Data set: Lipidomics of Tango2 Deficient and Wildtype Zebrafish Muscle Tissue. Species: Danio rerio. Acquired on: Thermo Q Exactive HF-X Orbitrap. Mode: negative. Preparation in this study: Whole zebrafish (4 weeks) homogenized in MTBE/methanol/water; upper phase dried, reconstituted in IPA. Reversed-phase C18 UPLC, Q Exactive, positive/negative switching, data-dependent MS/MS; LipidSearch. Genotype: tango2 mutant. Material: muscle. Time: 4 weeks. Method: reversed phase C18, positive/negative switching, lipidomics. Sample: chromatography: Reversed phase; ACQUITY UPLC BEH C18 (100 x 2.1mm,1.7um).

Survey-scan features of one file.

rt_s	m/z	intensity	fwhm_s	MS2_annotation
595	1555.1494	7.2e6	6
595	1529.1368	6.6e6	5
595	819.5765	6.0e6	10
596	687.5466	2.1e8	7
596	747.5681	1.9e8	7
596	720.4996	1.0e8	6
596	1450.1444	7.4e6	5
596	860.6145	6.5e6	6
596	1423.0695	5.9e6	5
597	746.5158	4.5e7	8
597	750.5089	3.6e7	6	PE 37:5, C42H74NO8P [M-H]-
597	782.6402	2.2e7	6
597	722.6188	1.9e7	6
597	714.5547	1.6e7	7
597	784.5160	1.4e7	13	PS 36:3, C42H76NO10P [M-H]-
597	726.5102	8.4e6	7
597	753.5442	8.0e6	16
597	1027.8693	6.5e6	11
597	841.5601	6.4e6	5
599	814.5388	2.8e7	5	PE 42:8, C47H78NO8P [M-H]-
599	786.5678	1.1e7	6
599	774.5474	7.8e6	5
599	726.5471	6.6e6	6
600	896.6053	3.1e7	6
601	834.5318	2.6e8	20	PS 40:6, C46H78NO10P [M-H]-
601	747.4968	3.0e7	7
601	1534.1015	7.2e6	12
602	802.5630	6.4e8	7
602	742.5416	3.0e8	7
602	1560.1256	5.8e7	6
602	1592.0939	1.9e7	7
602	1622.1430	1.1e7	6
604	1586.1408	3.9e7	7
604	1643.1166	2.7e7	6
605	885.5525	9.7e8	7
605	828.5788	2.7e8	9
605	768.5572	1.2e8	9	C43H80NO8P [M-H]-
605	911.5679	3.5e7	7	PI 40:5, C49H85O13P [M-H]-
605	1669.1320	1.6e7	7
605	1612.1569	1.0e7	7
606	1522.0907	1.2e7	6
606	1618.1081	7.7e6	10
606	1595.1518	7.3e6	6
606	1496.0742	6.4e6	7
607	738.5104	1.0e8	6	PE 36:4, C41H74NO8P [M-H]-
607	1621.1660	9.5e6	6
607	1548.1077	9.0e6	7
607	1677.1364	5.7e6	5
608	836.5846	2.3e8	7
608	764.5225	1.1e8	7
608	776.5630	9.7e7	6
608	862.6013	2.0e7	7
608	1629.1738	7.3e6	5
608	1568.1084	7.1e6	7
608	1626.1172	5.9e6	6
610	840.5798	3.1e7	7
610	698.5597	1.7e7	6
610	780.5571	1.5e7	6
610	744.5665	1.2e7	5
610	1645.1643	9.3e6	5
610	946.6207	7.8e6	6
610	1572.1069	6.8e6	7
610	867.5985	6.5e6	6
610	1584.1132	5.7e6	12
611	852.5787	2.3e8	9
611	792.5572	9.7e7	9
611	1660.1597	6.2e6	6
611	1636.1571	5.9e6	11
611	1642.1102	5.9e6	7
611	1598.1345	5.7e6	7
612	701.5622	2.4e7	6
612	761.5841	2.4e7	6
612	808.5528	1.1e7	6
613	861.5524	1.0e8	6
613	878.5942	6.0e7	10
613	785.5840	4.3e7	6	C43H82N2O8P-
613	725.5626	3.8e7	6
613	734.5150	3.2e7	7
613	1554.0909	1.2e7	6
613	728.5708	6.6e6	7
613	890.5947	6.0e6	7
615	824.5850	9.5e6	7
615	1580.1060	8.4e6	7
615	1487.0984	6.5e6	8
616	746.5156	4.8e8	7
616	772.5312	1.5e8	8
616	764.5517	5.0e7	5
616	704.5256	2.7e7	6	C38H76NO8P [M-H]-
616	689.5621	2.1e7	7
616	749.5836	1.8e7	7	SM 34:0;O2, C39H81N2O6P [M+HCOO]-
616	1530.0943	1.8e7	7
616	554.5170	1.5e7	7
616	749.5279	1.3e7	13
616	1495.0359	8.0e6	5
616	1466.0627	6.2e6	5
616	600.5231	5.7e6	7
616	327.2336	5.6e6	7
617	776.5252	1.5e8	7	PE 39:6, C44H76NO8P [M-H]-
617	714.5103	6.4e7	7	PE 34:2, C39H74NO8P [M-H]-
617	575.5402	5.2e7	7
